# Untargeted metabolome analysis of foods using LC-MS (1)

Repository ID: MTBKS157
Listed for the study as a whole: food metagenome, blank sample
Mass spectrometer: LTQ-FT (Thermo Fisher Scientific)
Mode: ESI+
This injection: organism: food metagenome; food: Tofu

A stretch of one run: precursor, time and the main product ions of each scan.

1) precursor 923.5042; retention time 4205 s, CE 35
323.120	158
406.352	220
409.302	151
423.416	307
424.299	260
425.382	242
551.138	183
568.730	999
582.556	391
583.539	802
586.547	171
725.391	158
726.144	368
803.649	414

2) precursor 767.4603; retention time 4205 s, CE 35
540.501	303
600.090	999

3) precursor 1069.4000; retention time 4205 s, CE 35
829.495	647
956.637	999

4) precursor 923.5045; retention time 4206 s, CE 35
423.048	308
424.112	396
425.100	506
550.123	292
550.844	168
567.809	178
568.978	762
582.211	659
583.344	999
725.094	574
726.849	591
744.850	312
767.840	197
881.695	291

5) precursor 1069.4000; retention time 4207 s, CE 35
536.041	999

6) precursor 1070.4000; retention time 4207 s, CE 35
946.105	503
1033.463	999

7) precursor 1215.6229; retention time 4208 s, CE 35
353.784	139
621.854	95
839.845	308
1135.137	999

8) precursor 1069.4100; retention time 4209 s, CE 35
1069.232	999

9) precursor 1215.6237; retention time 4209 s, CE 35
861.972	999

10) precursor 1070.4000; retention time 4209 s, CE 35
413.305	321
832.348	999
933.731	935
991.768	416

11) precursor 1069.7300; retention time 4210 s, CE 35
305.629	279
653.087	999
974.265	284

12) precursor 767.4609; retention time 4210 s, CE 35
288.122	999
576.529	207
749.430	514
